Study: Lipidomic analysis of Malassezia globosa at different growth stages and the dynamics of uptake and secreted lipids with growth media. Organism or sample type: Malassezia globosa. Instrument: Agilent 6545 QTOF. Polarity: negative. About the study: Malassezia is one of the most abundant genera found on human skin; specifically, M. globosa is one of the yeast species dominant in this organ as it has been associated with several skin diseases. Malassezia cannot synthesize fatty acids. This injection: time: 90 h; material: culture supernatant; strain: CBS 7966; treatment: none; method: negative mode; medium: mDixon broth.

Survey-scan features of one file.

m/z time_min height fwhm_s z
206.014 10.98 1.1e3 6 -
186.007 10.98 2.2e3 3 -
485.317 10.99 1.3e3 24 -
473.310 10.99 1.0e3 4 -
182.988 11.00 1.4e3 7 -
168.836 11.01 1.5e3 4 -
105.017 11.01 1.5e3 5 -
159.022 11.01 9.8e2 3 -
263.034 11.02 1.1e3 2 -
245.029 11.02 9.6e2 4 -
125.899 11.06 1.6e3 10 -
160.008 11.06 9.1e2 2 -
104.021 11.06 1.3e3 3 -
233.029 11.07 1.1e3 4 -
136.862 11.08 1.1e3 6 -
232.012 11.09 2.4e3 6 -
217.035 11.09 9.2e2 3 -
139.007 11.10 1.0e3 8 -
221.025 11.14 1.0e3 7 -
485.317 11.17 1.5e3 4 -
104.997 11.17 2.1e3 1 -
190.019 11.17 2.0e3 3 -
207.011 11.17 1.2e3 4 -
503.320 11.19 9.4e2 9 -
128.998 11.19 1.2e3 9 -
159.022 11.19 1.2e3 12 -
139.007 11.22 1.0e3 4 -
109.041 11.23 1.0e3 2 -
116.026 11.23 1.1e3 3 -
119.026 11.23 9.4e2 6 -
231.013 11.24 1.1e3 9 -
107.026 11.26 1.1e3 2 -
230.014 11.27 9.4e2 9 -
182.988 11.28 1.4e3 4 -
247.025 11.29 1.4e3 20 -
116.929 11.29 1.1e3 4 -
247.061 11.31 1.1e3 3 -
175.874 11.31 9.2e2 3 -
274.021 11.32 1.1e3 3 -
160.010 11.32 9.3e2 8 -
715.573 11.32 1.4e3 6 -
293.179 11.34 1.4e3 3 -
221.024 11.35 1.0e3 4 -
174.024 11.37 1.4e3 5 -
218.928 11.37 1.4e3 9 -
627.501 11.38 1.0e3 4 -
103.001 11.39 2.2e3 2 -
245.029 11.39 1.0e3 2 -
136.862 11.40 1.1e3 3 -
517.325 11.41 1.0e3 4 -
284.268 11.44 1.1e3 6 -
186.956 11.46 9.4e2 3 -
337.206 11.48 9.1e2 6 -
246.064 11.48 9.6e2 4 -
206.015 11.49 9.9e2 7 -
116.928 11.52 1.0e3 3 -
417.324 11.53 1.5e3 3 -
219.050 11.55 9.1e2 9 -
173.010 11.58 9.6e2 3 -
190.019 11.58 1.4e3 3 -
221.024 11.58 1.0e3 9 -
141.021 11.58 9.4e2 4 -
805.987 11.59 9.7e2 3 -
103.001 11.60 1.6e3 4 -
160.009 11.60 1.1e3 26 -
673.542 11.61 9.9e2 6 -
189.022 11.61 9.3e2 6 -
916.603 11.65 1.0e3 5 -
532.320 11.65 9.3e2 16 -
149.005 11.67 1.4e3 2 -
105.017 11.67 1.3e3 3 -
915.601 11.67 1.0e3 6 -
485.315 11.69 1.4e3 3 -
107.025 11.69 1.0e3 4 -
653.518 11.70 1.9e3 4 -
128.998 11.70 1.5e3 5 -
177.002 11.70 1.1e3 11 -
231.013 11.71 1.1e3 11 -
544.352 11.72 1.4e3 4 -
654.521 11.72 9.9e2 4 -
443.350 11.72 9.7e2 5 -
219.049 11.72 9.3e2 6 -
513.329 11.73 1.2e3 22 -
461.310 11.73 1.5e3 3 -
207.010 11.74 1.6e3 2 -
274.021 11.74 9.2e2 6 -
174.024 11.75 1.7e3 7 -
104.001 11.75 1.3e3 2 -
107.025 11.76 9.5e2 4 -
175.021 11.77 2.2e3 3 -
116.025 11.77 9.2e2 7 -
235.023 11.78 1.2e3 8 -
529.325 11.78 9.8e2 4 -
143.901 11.79 2.2e3 10 -
123.902 11.82 1.3e3 6 -
202.999 11.84 9.5e2 3 -
218.031 11.85 1.7e3 6 -
746.611 11.85 1.7e3 9 -
102.005 11.85 1.0e3 7 -
193.011 11.87 1.1e3 2 -
709.650 11.87 1.9e3 8 1
517.325 11.88 9.6e2 9 -
104.021 11.88 9.4e2 10 -
930.212 11.88 1.3e3 5 -
843.609 11.88 9.1e2 2 -
186.007 11.89 1.8e3 9 -
934.208 11.89 1.3e3 5 1
247.024 11.91 1.4e3 12 -
959.222 11.91 1.1e3 7 -
958.227 11.92 9.6e2 6 -
933.210 11.92 1.9e3 7 -
125.900 11.92 1.4e3 12 -
231.014 11.93 9.8e2 8 -
182.988 11.94 1.3e3 5 -
913.235 11.94 1.0e3 5 1
147.009 11.94 2.2e3 6 -
670.544 11.94 1.5e3 3 1
886.222 11.94 1.2e3 7 1
176.020 11.95 1.1e3 11 -
116.026 11.95 9.7e2 6 -
885.221 11.96 1.6e3 7 -
234.026 11.96 1.5e3 6 -
262.038 11.96 1.1e3 4 -
116.928 11.97 1.2e3 4 -
460.315 11.97 1.0e3 11 -
206.014 11.98 1.4e3 4 -
696.559 11.99 1.1e3 5 1
231.011 11.99 1.0e3 3 -
159.021 12.00 9.6e2 4 -
579.501 12.01 2.0e3 4 1
221.025 12.02 1.1e3 6 -
247.025 12.03 1.5e3 22 -
459.315 12.04 1.2e3 7 -
217.035 12.05 1.0e3 4 -
231.014 12.05 9.2e2 6 -
112.007 12.06 1.3e3 3 -
517.322 12.08 1.2e3 24 -
190.020 12.09 1.4e3 2 -
489.315 12.11 2.2e3 55 -
221.025 12.11 1.1e3 3 -
245.030 12.11 1.0e3 3 -
220.028 12.13 1.2e3 2 -
165.041 12.13 9.4e2 3 -
1020.225 12.14 9.7e2 5 1
128.999 12.15 1.0e3 10 -
239.060 12.15 9.5e2 5 -
263.035 12.19 1.1e3 6 -
161.004 12.19 1.0e3 8 -
559.330 12.20 1.5e3 14 -
230.015 12.20 1.1e3 3 -
218.032 12.20 1.8e3 3 -
129.001 12.21 1.0e3 2 -
532.320 12.24 1.2e3 12 -
128.998 12.24 1.1e3 2 -
139.007 12.25 1.5e3 3 -
219.011 12.25 1.0e3 9 -
129.021 12.26 2.1e3 3 -
486.335 12.27 1.1e3 2 -
112.007 12.28 1.6e3 2 -
129.002 12.29 1.1e3 2 -
255.234 12.29 9.5e2 10 -
231.013 12.30 1.3e3 12 -
189.022 12.30 9.6e2 6 -
485.317 12.32 1.6e3 16 -
579.502 12.34 1.8e3 5 -
247.024 12.34 1.2e3 2 -
161.005 12.35 1.1e3 3 -
558.332 12.35 1.2e3 23 -
146.012 12.36 1.9e3 5 -
471.382 12.36 9.4e2 7 -
160.009 12.37 1.1e3 10 -
109.041 12.38 1.0e3 11 -
841.196 12.38 1.1e3 9 -
311.170 12.40 2.2e3 6 -
955.971 12.43 1.7e3 33 -
219.011 12.43 1.1e3 6 -
249.022 12.45 2.0e3 7 -
247.028 12.46 1.1e3 2 -
247.025 12.48 1.4e3 11 -
262.039 12.48 1.0e3 7 -
192.015 12.50 9.1e2 5 -
148.007 12.51 1.1e3 4 -
246.065 12.51 9.4e2 4 -
128.999 12.51 1.3e3 5 -
473.311 12.51 9.7e2 2 -
159.022 12.53 9.7e2 10 -
443.351 12.53 9.0e2 23 -
161.004 12.54 1.1e3 8 -
177.002 12.55 1.0e3 4 -
176.019 12.56 1.3e3 2 -
109.040 12.56 9.5e2 7 -
218.013 12.59 9.6e2 6 -
175.021 12.60 1.4e3 8 -
676.525 12.60 1.7e3 4 -
675.523 12.61 2.4e3 5 -
156.014 12.62 1.7e3 6 -
123.902 12.63 1.6e3 14 -
182.988 12.63 1.1e3 5 -
245.029 12.64 9.8e2 12 -
284.268 12.65 1.1e3 1 -
